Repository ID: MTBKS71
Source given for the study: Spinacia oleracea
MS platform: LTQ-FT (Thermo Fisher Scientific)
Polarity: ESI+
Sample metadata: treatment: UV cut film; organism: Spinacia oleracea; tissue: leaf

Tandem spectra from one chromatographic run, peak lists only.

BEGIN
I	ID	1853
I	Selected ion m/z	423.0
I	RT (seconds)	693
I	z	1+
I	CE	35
Product m/z    rel_int (%)
=============================
189.1          5
231.0          38
283.2          10
310.9          5
327.1          16
342.9          10
348.2          6
349.3          6
394.9          6
404.9          100
405.7          5
END

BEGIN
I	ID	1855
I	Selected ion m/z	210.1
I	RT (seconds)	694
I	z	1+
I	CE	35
Product m/z    rel_int (%)
=============================
175.0          6
192.9          100
END

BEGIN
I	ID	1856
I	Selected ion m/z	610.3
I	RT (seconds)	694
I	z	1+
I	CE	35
Product m/z    rel_int (%)
=============================
195.1          19
236.2          9
365.2          14
366.2          6
368.2          12
397.2          96
398.2          22
436.1          14
448.2          100
449.2          24
577.2          24
578.2          9
END

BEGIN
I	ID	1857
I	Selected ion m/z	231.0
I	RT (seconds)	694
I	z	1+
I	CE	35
Product m/z    rel_int (%)
=============================
111.2          12
116.3          9
117.4          13
126.2          11
131.3          16
142.4          9
144.3          25
146.4          41
152.1          19
156.9          12
171.4          24
172.0          13
184.4          10
185.3          21
196.0          56
198.9          16
200.3          17
202.2          33
203.2          15
212.2          71
213.2          100
214.2          32
END

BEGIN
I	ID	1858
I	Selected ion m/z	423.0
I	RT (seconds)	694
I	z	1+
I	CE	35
Product m/z    rel_int (%)
=============================
176.5          6
231.0          34
264.2          5
316.9          9
319.0          4
323.2          6
335.8          7
347.0          4
348.2          16
354.5          14
355.2          6
364.2          5
369.8          5
374.3          8
376.4          6
381.1          5
387.0          9
390.6          16
391.3          4
404.9          100
END

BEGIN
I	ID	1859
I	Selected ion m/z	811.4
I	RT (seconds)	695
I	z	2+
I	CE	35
Product m/z    rel_int (%)
=============================
666.1          24
667.0          6
680.2          67
680.9          20
722.9          31
727.8          5
736.6          100
737.6          31
788.4          19
793.6          7
794.4          5
1065.4         4
1066.5         13
1164.4         10
1165.5         23
1166.6         7
1221.6         7
1222.5         13
END

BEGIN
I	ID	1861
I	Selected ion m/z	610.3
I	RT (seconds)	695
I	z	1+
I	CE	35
Product m/z    rel_int (%)
=============================
195.1          16
236.2          9
365.2          12
366.2          4
368.2          11
397.2          94
398.2          21
436.1          14
448.2          100
449.1          23
577.2          24
578.2          8
END

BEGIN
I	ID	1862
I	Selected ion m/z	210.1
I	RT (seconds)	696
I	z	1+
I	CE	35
Product m/z    rel_int (%)
=============================
175.0          7
192.9          100
END

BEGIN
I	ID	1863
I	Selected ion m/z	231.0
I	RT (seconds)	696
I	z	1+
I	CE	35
Product m/z    rel_int (%)
=============================
86.1           18
87.3           9
100.1          13
121.1          19
126.0          10
130.1          19
132.4          27
139.1          29
148.0          9
148.8          31
150.1          14
161.6          13
163.1          12
169.2          49
175.1          8
182.3          13
184.1          42
185.3          22
186.9          34
187.8          7
199.1          24
203.3          13
212.1          13
213.2          100
214.1          67
216.9          25
END

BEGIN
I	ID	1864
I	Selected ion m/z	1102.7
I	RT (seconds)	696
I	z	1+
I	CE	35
Product m/z    rel_int (%)
=============================
339.1          7
391.2          6
485.3          21
486.4          24
487.2          9
504.3          5
607.4          10
608.4          8
632.2          5
633.2          7
647.1          14
648.3          36
665.2          86
666.2          100
892.3          7
893.4          11
970.9          5
989.4          7
1043.5         7
1044.4         31
1084.4         34
END

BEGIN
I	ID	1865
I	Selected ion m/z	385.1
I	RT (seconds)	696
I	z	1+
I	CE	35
Product m/z    rel_int (%)
=============================
128.9          34
134.1          12
147.4          15
156.2          33
174.0          31
175.1          69
179.1          8
191.2          21
193.0          100
249.8          55
253.0          12
261.0          14
270.3          26
317.0          8
339.2          14
341.4          21
353.1          26
367.1          16
370.1          26
END

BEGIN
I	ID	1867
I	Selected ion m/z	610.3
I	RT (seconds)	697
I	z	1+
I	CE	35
Product m/z    rel_int (%)
=============================
195.1          17
236.2          9
365.2          15
366.2          5
368.1          11
397.2          97
398.2          24
436.2          13
448.2          100
449.2          23
577.2          23
578.2          8
END

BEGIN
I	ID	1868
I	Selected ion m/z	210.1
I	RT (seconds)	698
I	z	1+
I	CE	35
Product m/z    rel_int (%)
=============================
175.0          6
192.9          100
END

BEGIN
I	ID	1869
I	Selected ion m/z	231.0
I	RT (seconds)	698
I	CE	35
Product m/z    rel_int (%)
=============================
70.4           41
86.1           33
109.1          100
116.2          15
136.0          32
147.1          14
157.2          17
161.1          14
185.0          13
187.2          77
188.2          61
194.2          66
195.3          53
203.1          52
213.0          86
214.1          69
END

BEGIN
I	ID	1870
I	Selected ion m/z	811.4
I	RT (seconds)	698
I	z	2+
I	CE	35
Product m/z    rel_int (%)
=============================
308.2          4
665.8          16
666.5          20
680.0          100
681.0          14
722.6          26
723.6          4
728.1          9
736.2          73
736.9          90
737.8          6
788.0          23
788.9          8
793.2          11
793.9          6
994.4          6
995.4          5
1065.3         15
1066.4         7
1164.4         32
1165.5         24
1166.5         5
1221.4         13
1222.5         14
1223.5         4
END

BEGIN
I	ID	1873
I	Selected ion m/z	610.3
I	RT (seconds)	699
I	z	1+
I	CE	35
Product m/z    rel_int (%)
=============================
195.2          16
236.1          8
365.2          16
366.3          5
368.1          10
397.1          100
398.2          26
436.1          13
448.2          95
449.2          18
577.2          22
578.2          7
END

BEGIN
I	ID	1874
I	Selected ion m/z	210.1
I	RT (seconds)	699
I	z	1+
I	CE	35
Product m/z    rel_int (%)
=============================
175.0          6
192.9          100
END

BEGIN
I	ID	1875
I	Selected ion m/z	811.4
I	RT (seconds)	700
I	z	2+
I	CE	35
Product m/z    rel_int (%)
=============================
666.1          26
666.9          6
679.7          34
680.4          46
722.6          19
723.5          4
727.7          6
736.6          100
737.4          21
788.1          17
788.9          4
793.6          8
994.4          5
1065.3         11
1066.3         6
1164.4         20
1165.4         17
1166.5         4
1221.5         10
1222.5         10
END

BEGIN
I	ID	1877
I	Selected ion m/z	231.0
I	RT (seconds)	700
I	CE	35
Product m/z    rel_int (%)
=============================
82.3           8
87.3           13
99.2           7
106.0          11
127.4          8
184.4          21
185.3          11
186.2          6
194.3          25
196.3          23
199.2          12
202.3          7
212.1          21
213.2          100
214.2          15
217.1          6
222.2          5
END

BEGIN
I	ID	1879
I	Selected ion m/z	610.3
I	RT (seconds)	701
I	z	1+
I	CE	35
Product m/z    rel_int (%)
=============================
195.1          19
236.2          9
365.2          14
366.2          5
368.1          11
397.2          99
398.3          26
436.0          13
448.2          100
449.2          25
577.2          22
578.2          9
END

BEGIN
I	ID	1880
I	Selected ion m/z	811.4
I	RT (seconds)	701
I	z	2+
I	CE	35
Product m/z    rel_int (%)
=============================
666.1          23
666.9          5
680.0          66
680.9          13
722.4          12
723.1          12
727.8          5
736.6          100
737.4          18
788.1          17
788.9          4
793.4          9
994.5          4
1065.3         8
1066.4         5
1164.4         16
1165.4         17
1166.6         4
1221.5         9
1222.5         9
END

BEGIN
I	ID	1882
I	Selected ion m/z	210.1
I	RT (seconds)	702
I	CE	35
Product m/z    rel_int (%)
=============================
175.0          6
192.9          100
END

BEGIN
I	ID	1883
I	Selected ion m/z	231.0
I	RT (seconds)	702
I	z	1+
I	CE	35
Product m/z    rel_int (%)
=============================
100.2          10
109.1          10
110.2          9
116.4          13
118.0          14
118.7          8
129.1          7
132.1          10
143.1          8
154.1          7
159.1          7
171.1          9
173.3          11
182.1          9
183.1          10
184.0          18
185.0          83
187.1          7
189.2          13
189.9          15
194.4          8
201.2          8
203.4          25
212.0          70
213.1          100
214.1          19
221.8          7
222.9          44
END

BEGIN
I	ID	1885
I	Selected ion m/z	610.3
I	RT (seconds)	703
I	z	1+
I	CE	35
Product m/z    rel_int (%)
=============================
195.2          18
236.1          10
365.2          13
366.3          5
368.2          11
397.2          98
398.2          24
436.2          11
437.2          4
448.2          100
449.2          28
577.3          24
578.2          9
END

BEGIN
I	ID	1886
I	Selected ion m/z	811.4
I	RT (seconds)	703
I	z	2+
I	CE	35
Product m/z    rel_int (%)
=============================
308.2          5
666.1          31
667.0          6
680.1          93
680.9          21
722.7          25
727.7          6
728.5          5
736.2          67
737.0          100
738.0          4
788.0          22
788.8          5
793.6          9
994.4          7
995.4          5
1065.4         11
1066.4         10
1164.4         19
1165.5         22
1166.5         6
1221.5         13
1222.5         13
1223.5         4
END

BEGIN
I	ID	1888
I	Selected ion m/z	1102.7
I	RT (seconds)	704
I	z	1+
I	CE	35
Product m/z    rel_int (%)
=============================
339.3          9
391.4          4
485.3          14
486.2          19
504.2          5
536.4          7
607.3          10
608.4          9
647.3          19
648.2          22
665.2          65
666.3          100
892.3          8
893.4          14
989.5          8
1043.3         5
1044.4         30
1084.5         38
END

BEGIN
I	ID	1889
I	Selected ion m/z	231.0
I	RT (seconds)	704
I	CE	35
Product m/z    rel_int (%)
=============================
70.1           4
109.3          5
110.2          4
116.3          13
120.3          10
121.0          4
128.3          12
129.0          8
142.5          6
145.3          6
148.1          6
153.3          5
156.0          6
157.2          55
158.2          12
166.0          21
168.1          19
170.1          6
170.9          6
173.3          15
175.1          18
182.2          8
183.0          5
184.2          41
185.2          46
189.1          15
190.1          17
194.5          18
199.4          7
202.9          32
207.6          22
212.1          98
213.1          100
214.2          40
215.2          12
END

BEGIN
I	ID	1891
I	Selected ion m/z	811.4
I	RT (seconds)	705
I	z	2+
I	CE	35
Product m/z    rel_int (%)
=============================
665.8          12
666.5          19
679.7          20
680.4          60
722.7          14
723.5          6
728.0          8
736.6          100
737.4          33
787.8          5
788.5          15
793.3          6
794.1          6
995.3          4
1065.4         8
1066.4         7
1067.4         4
1164.4         11
1165.4         24
1166.5         9
1221.6         6
1222.5         11
1223.5         6
END

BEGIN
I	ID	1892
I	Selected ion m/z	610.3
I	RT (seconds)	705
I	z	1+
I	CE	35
Product m/z    rel_int (%)
=============================
195.1          18
236.2          9
365.2          14
366.3          5
368.2          11
397.2          95
398.2          28
436.1          15
448.1          100
449.1          27
577.2          22
578.3          11
END

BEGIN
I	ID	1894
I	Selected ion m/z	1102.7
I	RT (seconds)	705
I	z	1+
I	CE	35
Product m/z    rel_int (%)
=============================
339.3          17
391.2          7
485.3          18
486.3          22
487.1          4
514.0          6
536.3          4
607.3          10
608.4          7
633.3          5
647.3          20
648.3          29
665.1          81
666.2          100
892.4          6
893.4          10
971.5          7
989.4          5
1044.3         37
1074.4         7
1084.5         30
END

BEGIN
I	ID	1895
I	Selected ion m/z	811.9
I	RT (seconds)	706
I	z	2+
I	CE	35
Product m/z    rel_int (%)
=============================
308.2          5
666.2          23
667.0          15
679.9          23
680.5          74
681.4          10
723.1          29
728.2          9
736.7          100
737.4          68
788.3          15
789.0          11
793.7          10
995.4          7
1065.4         6
1066.5         13
1067.5         5
1164.6         17
1165.5         26
1166.5         13
1221.6         7
1222.5         14
1223.5         8
END

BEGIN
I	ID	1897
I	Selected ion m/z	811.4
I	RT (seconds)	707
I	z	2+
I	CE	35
Product m/z    rel_int (%)
=============================
308.2          5
666.0          31
666.9          9
679.7          45
680.5          73
722.7          28
723.5          6
727.6          9
736.3          61
736.9          100
788.2          28
789.0          4
793.1          11
794.0          7
994.3          6
995.4          5
1065.4         12
1066.4         8
1164.5         28
1165.4         18
1166.4         9
1221.5         13
1222.5         15
1223.5         4
END

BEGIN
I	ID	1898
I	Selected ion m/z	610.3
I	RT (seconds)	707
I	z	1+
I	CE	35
Product m/z    rel_int (%)
=============================
195.1          17
236.2          10
365.2          13
366.2          5
368.2          11
397.2          100
398.2          24
436.0          13
448.1          99
449.2          24
577.2          24
578.4          9
END

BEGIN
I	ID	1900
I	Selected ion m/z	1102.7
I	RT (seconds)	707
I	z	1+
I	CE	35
Product m/z    rel_int (%)
=============================
339.3          11
340.3          6
485.3          22
486.2          23
487.3          10
504.1          9
514.2          4
598.3          4
607.5          22
608.4          14
632.3          5
647.3          27
648.4          18
665.2          95
666.3          100
745.1          5
858.4          5
860.7          5
892.0          8
893.2          17
971.4          7
989.3          7
989.9          4
1044.4         40
1084.5         47
END

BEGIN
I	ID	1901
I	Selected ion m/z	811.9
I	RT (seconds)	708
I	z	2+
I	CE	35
Product m/z    rel_int (%)
=============================
308.2          4
666.3          26
667.0          12
671.6          4
680.3          80
681.0          32
722.8          19
723.5          14
728.0          10
736.7          100
737.4          67
788.5          25
793.6          10
794.4          4
995.4          5
1065.4         7
1066.4         11
1067.3         4
1164.5         13
1165.4         27
1166.5         13
1221.6         6
1222.5         14
1223.4         8
END

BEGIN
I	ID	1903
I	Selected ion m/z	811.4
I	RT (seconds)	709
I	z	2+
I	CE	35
Product m/z    rel_int (%)
=============================
665.8          10
666.4          15
680.0          63
680.9          13
722.6          15
723.4          4
727.6          5
736.6          100
737.4          17
787.8          7
788.4          8
793.1          7
994.3          5
1065.4         10
1066.3         6
1164.5         22
1165.5         12
1221.4         10
1222.4         9
END

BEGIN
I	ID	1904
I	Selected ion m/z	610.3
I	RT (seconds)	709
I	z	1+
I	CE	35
Product m/z    rel_int (%)
=============================
195.1          19
236.2          10
365.2          14
366.3          5
368.2          11
397.2          100
398.2          25
436.1          13
448.2          99
449.2          23
577.2          24
578.2          9
END

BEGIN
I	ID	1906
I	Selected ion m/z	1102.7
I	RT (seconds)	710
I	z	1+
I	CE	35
Product m/z    rel_int (%)
=============================
339.3          6
391.3          5
485.5          18
486.2          14
487.1          5
505.2          6
607.4          7
633.3          6
647.3          14
648.3          25
665.2          82
666.3          100
745.8          5
835.3          5
876.4          4
892.6          5
893.3          10
989.5          7
1043.8         12
1044.5         14
1084.0         7
1084.6         27
END

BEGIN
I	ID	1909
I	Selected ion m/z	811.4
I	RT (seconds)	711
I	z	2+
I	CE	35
Product m/z    rel_int (%)
=============================
666.1          23
666.9          5
679.8          37
680.5          42
722.6          17
728.0          7
736.6          100
737.4          16
787.8          8
788.5          10
793.2          7
794.0          5
994.4          5
1065.4         8
1066.4         6
1164.5         20
1165.5         13
1221.5         9
1222.5         7
END

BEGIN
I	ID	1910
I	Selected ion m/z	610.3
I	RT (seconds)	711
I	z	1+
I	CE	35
Product m/z    rel_int (%)
=============================
195.2          17
236.2          9
365.2          14
366.2          5
368.3          12
397.2          98
398.3          25
436.1          13
448.2          100
449.1          24
577.3          23
578.3          8
END
